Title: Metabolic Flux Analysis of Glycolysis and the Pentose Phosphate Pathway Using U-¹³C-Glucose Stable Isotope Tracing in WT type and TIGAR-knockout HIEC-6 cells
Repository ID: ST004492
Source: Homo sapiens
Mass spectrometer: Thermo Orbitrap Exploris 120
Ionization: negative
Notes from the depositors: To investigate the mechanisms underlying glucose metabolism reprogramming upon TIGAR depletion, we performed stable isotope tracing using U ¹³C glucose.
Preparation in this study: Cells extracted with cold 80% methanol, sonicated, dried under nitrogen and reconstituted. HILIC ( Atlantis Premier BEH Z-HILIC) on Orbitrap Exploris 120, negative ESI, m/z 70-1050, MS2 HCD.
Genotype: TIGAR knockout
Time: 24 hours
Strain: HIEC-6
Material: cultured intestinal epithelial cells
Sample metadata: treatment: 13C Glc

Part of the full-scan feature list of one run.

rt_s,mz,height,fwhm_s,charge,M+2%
2,144.8663,2.7e5,1,-,-
4,119.9470,3.4e5,4,-,-
5,73.0295,3.2e5,3,-,-
5,136.8917,1.3e6,4,-,-
6,163.8403,5.9e5,2,-,-
6,73.0295,3.4e5,2,-,-
7,158.9394,1.4e6,2,-,-
7,144.8664,3.0e5,2,-,-
7,132.9002,2.3e5,7,-,-
7,135.8948,4.7e5,7,-,-
7,119.9470,3.7e5,4,-,-
7,168.9893,9.0e5,2,-,-
7,163.8403,5.5e5,2,-,-
8,136.8917,1.3e6,2,-,-
9,73.0295,3.2e5,2,-,-
9,144.8664,3.4e5,2,-,-
9,192.8563,2.3e5,3,-,-
10,136.8917,1.2e6,2,-,-
10,163.8403,6.0e5,3,-,-
11,119.9470,3.1e5,3,-,-
12,141.0169,9.5e5,6,-,-
12,163.8403,6.2e5,4,-,-
12,135.8948,4.7e5,3,-,-
12,136.8917,1.2e6,2,-,-
13,160.9357,1.3e6,1,-,-
13,118.9269,2.9e5,3,-,-
13,73.0295,3.3e5,3,-,-
13,119.9470,3.2e5,2,-,-
14,136.8917,1.3e6,3,-,-
14,135.8948,4.7e5,3,-,-
15,118.9269,3.1e5,4,-,-
16,163.8403,6.0e5,3,-,-
16,146.9660,6.4e5,5,-,-
17,141.0169,9.6e5,3,-,-
17,168.9894,9.1e5,9,-,-
17,73.0295,2.9e5,3,-,-
18,136.8917,1.3e6,3,-,-
18,119.9470,3.5e5,3,-,-
20,114.9341,6.2e5,5,-,-
20,142.9250,4.9e5,4,-,-
20,163.8403,1.2e6,4,-,-
20,141.0169,1.1e6,24,-,-
20,443.2475,4.6e5,2,1,-
20,433.1404,2.8e5,2,-,-
20,409.3111,2.4e5,1,1,-
20,407.2955,2.4e5,2,1,-
20,661.4392,2.1e5,1,1,-
21,489.2775,1.6e6,2,1,7
21,573.2079,7.6e5,2,1,-
21,388.1554,7.5e5,2,1,-
21,165.0409,6.7e5,2,-,-
21,242.1762,5.6e5,2,-,-
21,114.9493,4.7e5,6,-,-
21,118.9269,4.6e5,5,-,-
21,555.2855,4.3e5,1,1,-
21,313.0786,2.5e5,2,-,-
21,417.3222,2.1e6,2,1,-
21,389.2908,1.7e6,2,1,-
21,434.2660,1.6e6,2,1,-
21,848.5348,1.4e6,2,1,14
21,819.5183,1.2e6,2,1,19
21,91.0220,7.8e5,2,-,-
21,860.5347,6.9e5,2,1,-
21,297.0472,5.9e5,3,-,-
21,871.5221,5.6e5,3,1,26
21,483.2225,4.9e5,2,1,-
21,149.0096,4.8e5,2,-,-
21,841.5025,4.7e5,3,1,-
21,343.1703,4.3e5,2,1,-
21,839.4868,3.5e5,3,1,-
21,144.8664,3.4e5,4,-,-
21,381.2474,2.5e5,2,-,-
21,367.3581,2.1e5,2,-,-
21,843.5167,2.1e5,2,1,-
21,194.9059,1.9e6,2,-,-
21,135.8948,1.2e6,5,-,-
21,165.8373,1.2e6,2,-,-
21,457.2263,1.1e6,2,1,21
21,410.2215,9.0e5,2,1,36
21,114.9341,8.4e5,2,-,-
21,277.1660,8.3e5,2,-,-
21,455.1913,7.8e5,2,1,-
21,250.1449,6.0e5,2,1,-
21,205.1598,5.3e5,2,1,-
21,99.9257,4.5e5,4,-,-
21,161.9136,4.4e5,11,-,-
21,157.1234,3.7e5,5,-,-
21,817.5027,2.8e5,2,1,-
21,390.2398,2.6e5,1,-,-
21,192.8563,2.4e5,11,-,-
21,117.9287,1.7e6,2,-,-
21,301.1661,8.5e5,2,1,-
21,132.9002,5.3e5,7,-,-
21,137.8919,4.5e5,2,-,-
21,413.1970,4.2e5,3,-,-
21,367.2313,3.4e5,2,-,-
21,513.1220,3.2e5,1,-,-
21,186.1136,3.2e5,3,-,-
21,375.2422,2.9e5,2,-,-
21,439.1251,2.6e5,2,-,-
21,310.2833,2.4e5,3,-,-
21,317.1394,2.2e5,2,-,-
22,337.3113,7.0e5,2,-,-
22,365.3424,5.6e5,2,1,-
22,233.1547,4.0e5,3,-,-
22,353.2156,3.8e5,2,-,-
22,321.2109,3.0e5,2,-,-
22,714.4515,2.7e5,2,-,-
22,311.2867,2.6e5,2,-,-
22,433.2151,2.4e5,2,-,-
22,341.1790,2.3e5,2,-,-
22,475.2619,2.2e5,2,-,-
22,224.0279,1.1e6,4,-,-
22,697.4688,8.1e5,2,1,-
22,656.5006,7.4e5,1,1,-
22,613.5410,5.2e5,2,1,-
22,465.2890,4.3e5,2,1,-
22,297.2799,3.9e5,3,-,-
22,383.1895,3.3e5,3,-,-
22,425.1096,2.8e5,1,-,-
22,449.1738,2.8e5,2,-,-
22,70.8163,2.7e5,2,-,-
22,791.4866,2.5e5,2,-,-
22,407.1873,2.4e5,2,-,-
22,240.0592,2.4e5,5,-,-
22,355.2642,2.0e5,2,-,-
22,305.2486,2.0e6,3,1,-
22,239.0597,1.5e6,4,-,-
22,309.2800,1.2e6,3,-,-
22,211.1340,9.7e5,2,1,-
22,363.2516,8.3e5,3,1,-
22,341.2697,7.5e5,2,-,-
22,295.2642,6.6e5,2,-,-
22,890.5911,4.3e5,4,1,-
22,381.2411,3.9e5,3,-,-
22,297.3022,3.6e5,3,-,-
22,589.5180,3.3e5,2,-,-
22,700.4364,3.2e5,2,-,-
22,167.1441,2.7e5,2,-,-
22,489.2132,2.5e5,3,-,-
22,853.6142,2.5e5,3,-,-
22,431.2204,2.5e5,1,-,-
22,295.2956,2.4e5,3,-,-
22,487.1975,2.2e5,2,-,-
22,489.3250,2.1e5,2,-,-
23,669.4371,8.7e5,2,1,-
23,201.0710,8.6e5,3,-,-
23,395.2437,7.7e5,2,1,-
23,307.2643,6.4e5,3,-,-
23,561.4864,6.1e5,2,-,-
23,893.6027,4.7e5,3,1,-
23,892.6062,4.0e5,3,-,-
23,467.3049,3.4e5,2,-,-
23,850.5956,3.2e5,2,1,-
23,199.1340,2.2e5,3,-,-
23,203.0866,2.1e6,4,-,-
23,866.5927,1.2e6,3,1,-
23,864.5760,8.3e5,4,-,-
23,868.6055,5.1e5,2,-,-
23,331.2643,4.5e5,3,-,-
23,187.0976,4.3e5,2,-,-
23,585.5097,3.7e5,2,-,-
23,824.5806,3.4e5,4,1,-
23,804.5762,3.4e5,4,-,-
23,258.2423,3.1e5,2,-,-
23,460.2240,2.9e5,4,-,-
23,839.5615,2.4e5,4,-,-
23,607.1463,2.4e5,3,-,-
23,450.3590,9.0e5,2,1,-
23,309.1745,8.8e5,3,-,-
23,166.0510,5.7e5,1,-,-
23,267.2732,4.8e5,3,-,-
23,289.0871,4.2e5,2,-,-
23,353.2003,4.2e5,4,-,-
23,179.1078,3.4e5,2,-,-
23,393.1716,2.5e5,3,-,-
23,646.5779,2.4e5,3,-,-
23,822.5650,2.0e5,3,-,-
23,184.9843,1.4e6,1,-,-
23,249.1497,1.2e6,2,1,-
23,821.6018,1.2e6,4,1,20
23,869.6021,9.1e5,4,1,-
23,840.5765,8.9e5,4,1,-
23,847.6172,8.8e5,5,1,27
23,200.0120,8.5e5,2,-,-
23,748.5282,6.5e5,5,-,-
23,277.2173,6.4e5,2,-,-
23,768.5180,6.2e5,4,-,-
23,533.4552,6.1e5,3,1,-
23,431.1948,5.1e5,3,-,-
23,171.1027,5.0e5,3,-,-
23,842.5918,5.0e5,4,-,-
23,355.1581,5.0e5,2,-,-
23,814.5602,4.5e5,4,1,-
23,852.6123,4.4e5,2,-,-
23,411.2388,3.9e5,3,-,-
23,263.2597,3.5e5,2,-,-
23,830.5917,3.3e5,4,-,-
23,397.2265,3.3e5,2,-,-
23,91.0302,3.1e5,1,-,-
23,762.5290,2.7e5,4,-,-
23,833.6022,2.5e5,4,-,-
23,802.5984,2.4e5,3,-,-
23,307.2555,2.3e5,4,-,-
23,799.5599,2.3e5,2,-,-
24,818.5926,2.0e6,4,-,-
24,819.5860,2.0e6,4,1,-
24,790.5607,1.7e6,4,1,27
24,844.6082,1.3e6,4,1,30
24,370.2785,1.3e6,3,1,-
24,722.5338,7.3e5,4,-,-
24,794.5335,5.6e5,4,1,-
24,299.2017,5.4e5,3,-,-
24,422.3276,5.3e5,3,-,-
24,843.5875,5.2e5,4,-,-
24,353.2099,5.0e5,4,-,-
24,277.1445,4.6e5,2,-,-
24,838.5601,4.6e5,4,-,-
24,865.5767,4.3e5,3,-,-
24,158.0612,4.1e5,1,-,-
24,298.1296,3.5e5,8,-,-
24,193.0870,3.2e5,3,-,-
24,323.1687,3.1e5,4,-,-
24,807.5859,2.8e5,4,-,-
24,774.5445,2.7e5,4,1,-
24,803.6021,2.2e5,4,1,-
24,862.5603,2.2e5,3,-,-
24,427.2333,2.1e5,2,-,-
24,770.5342,1.7e6,4,1,20
24,793.5707,1.1e6,5,1,26
24,356.2628,1.0e6,3,1,-
24,746.5131,7.8e5,3,1,-
24,722.5126,6.9e5,3,1,-
24,791.5332,4.3e5,3,-,-
24,796.5479,4.2e5,3,1,-
24,208.0728,3.7e5,1,-,-
24,419.2391,2.7e5,2,-,-
24,697.3916,2.7e5,4,-,-
24,136.8930,2.4e5,2,-,-
24,461.2940,2.3e5,5,-,-
24,283.2800,2.2e5,3,-,-
24,786.5291,2.2e5,3,-,-
24,816.5764,1.7e6,4,1,-
24,152.0353,8.1e5,1,-,-
24,165.0408,6.1e5,1,-,-
24,237.1860,4.7e5,3,-,-
24,764.5442,4.0e5,3,1,90
24,749.5303,3.8e5,3,-,-
24,720.4972,3.6e5,3,1,-
24,432.1925,3.5e5,4,-,-
24,769.5215,3.2e5,3,-,-
24,582.2840,3.1e5,2,-,-
24,748.5493,3.0e5,5,1,51
24,238.0721,2.9e5,2,-,-
24,319.2278,2.9e5,2,-,-
24,149.0096,2.8e5,2,-,-
24,790.5394,2.8e5,4,-,-
24,445.1869,2.7e5,4,-,-
24,297.2435,1.6e6,4,1,-
24,354.2472,1.5e6,3,1,-
24,199.1702,1.1e6,1,-,-
24,251.2016,9.9e5,2,1,-
24,690.4504,8.8e5,4,1,-
24,239.2017,7.8e5,3,-,-
24,788.5444,7.0e5,4,-,-
24,664.4348,5.0e5,3,-,-
24,283.1105,4.8e5,2,-,-
24,299.0264,3.5e5,2,-,-
24,805.5721,2.9e5,4,1,-
24,235.2285,2.4e5,1,-,-
24,434.2369,2.1e5,3,-,-
24,534.2838,2.1e5,2,-,-
24,779.5555,2.0e5,3,-,-
25,342.2471,1.7e6,3,1,-
25,328.2314,1.5e6,3,1,-
25,135.0451,1.2e6,1,-,-
25,149.0608,6.7e5,3,-,-
25,788.5234,4.3e5,4,-,-
25,249.1861,4.0e5,3,-,-
25,309.2049,2.5e5,3,-,-
25,225.1860,1.0e6,2,1,-
25,299.2592,9.2e5,3,1,-
25,556.2680,5.9e5,3,1,-
25,764.5232,5.4e5,4,-,-
25,762.5076,2.9e5,4,1,-
25,365.1393,2.8e5,3,-,-
25,270.2155,2.8e5,3,-,-
25,720.5183,2.7e5,3,-,-
25,580.2680,2.7e5,3,1,-
25,273.1860,2.1e5,2,-,-
25,135.0452,1.8e6,1,1,-
25,666.4506,1.4e6,4,1,-
25,295.2279,4.8e5,4,1,-
25,433.3322,3.4e5,3,-,-
25,309.1531,2.4e5,2,-,-
25,792.5365,2.2e5,4,-,-
25,692.4660,2.1e5,2,-,-
26,195.1391,1.2e6,2,1,-
26,239.1289,9.1e5,2,1,-
26,151.0401,5.8e5,1,-,-
26,144.0455,4.0e5,2,-,-
26,150.0019,3.7e5,1,-,-
26,269.2123,1.2e6,3,-,-
26,197.0204,4.5e5,1,-,-
26,235.1703,3.8e5,3,1,-
26,734.4613,3.1e5,4,1,-
26,207.1391,2.7e5,2,-,-
26,281.1734,2.4e5,2,-,-
26,136.0166,2.3e5,1,-,-
26,277.1809,2.3e5,2,-,-
26,272.2313,2.2e5,4,-,-
26,168.9894,1.1e6,9,-,-
26,211.1704,6.3e5,3,1,-
26,708.4458,4.8e5,4,1,-
26,223.1704,3.9e5,3,-,-
26,224.0564,3.8e5,1,-,-
26,168.0302,2.2e5,1,-,-
26,121.0295,1.6e6,2,-,-
27,151.0765,2.2e5,1,-,-
27,271.2279,1.4e6,4,-,-
27,225.0720,5.4e5,1,-,-
27,158.9394,1.8e6,1,-,-
27,759.5658,5.7e5,5,1,-
27,630.3413,8.7e5,5,1,-
27,197.1547,6.4e5,4,1,-
27,369.0565,5.1e5,2,1,-
27,733.5502,3.9e5,5,1,-
28,761.5818,9.1e5,4,1,14
28,277.1446,8.4e5,2,1,-
28,84.9906,3.6e5,2,-,-
28,654.3413,3.1e5,3,1,-
28,230.9969,8.8e5,1,-,-
28,159.9392,6.3e5,2,-,-
28,608.3571,4.7e5,4,1,-
28,117.9287,1.2e6,4,-,-
28,353.0489,1.2e6,2,1,5
28,309.1704,3.6e5,4,-,-
28,251.1653,2.0e5,3,-,-
29,168.9894,9.8e5,15,-,-
29,241.0731,5.5e5,2,1,-
29,201.0227,4.3e5,1,-,-
29,582.3417,3.1e5,7,1,-
29,236.0963,2.9e5,2,-,-
29,273.1272,1.2e6,5,2,-
29,227.1653,2.8e5,4,-,-
29,162.9824,1.1e6,1,-,-
29,194.9058,7.8e5,4,-,-
29,183.1390,5.1e5,2,-,-
29,93.0094,2.6e5,1,-,-
29,293.1758,2.1e6,3,1,-
29,221.1547,5.6e5,3,1,-
29,556.3049,3.7e5,4,-,-
30,236.1054,1.1e6,2,1,-
30,472.2188,2.2e5,4,-,-
30,554.2895,1.8e6,6,1,24
30,117.9287,1.2e6,2,-,-
30,610.2765,2.3e5,5,1,-
30,225.0076,2.1e5,2,-,-
30,98.9490,2.1e5,2,-,-
30,555.2833,9.0e5,5,1,-
30,239.1262,3.5e5,2,-,-
30,158.9391,2.1e6,2,-,-
30,414.2133,9.2e5,3,1,-
30,531.2830,6.3e5,5,-,-
30,557.2994,3.3e5,6,1,-
30,629.2014,2.8e5,5,-,-
30,99.0087,2.3e5,4,-,-
31,652.1985,4.2e5,5,1,-
31,169.1234,2.3e5,3,-,-
31,213.1496,4.9e5,3,1,-
31,172.0404,2.6e5,1,-,-
31,506.2888,9.2e5,6,1,7
31,886.5453,8.1e5,5,1,-
31,885.5504,7.6e5,4,-,-
31,159.9392,7.0e5,23,-,-
31,530.2792,4.7e5,5,-,-
31,834.5298,3.3e5,5,-,-
31,532.2865,2.4e5,5,1,-
32,526.2576,1.7e6,5,1,-
32,117.9287,1.1e6,2,1,-
32,269.1395,6.5e5,2,1,-
32,889.5627,2.1e5,4,1,-
32,225.1496,2.1e5,6,-,-
32,561.2928,2.1e5,4,-,-
32,628.3625,4.6e5,4,-,-
32,203.0020,2.2e5,1,-,-
32,259.1115,2.1e5,3,-,-
32,628.1985,7.8e5,5,-,-
32,626.3464,5.2e5,4,1,-
32,506.3252,5.0e5,4,1,-
32,883.5343,4.4e5,5,1,-
32,270.2075,4.1e5,2,1,-
32,604.3628,3.5e5,4,1,-
32,226.0179,2.8e5,1,-,-
32,640.2924,2.5e5,4,1,-
33,297.1344,1.0e6,2,1,-
33,508.3409,6.2e5,4,1,-
33,888.5589,5.0e5,5,-,-
33,555.2724,4.6e5,4,1,-
33,585.3885,4.5e5,3,-,-
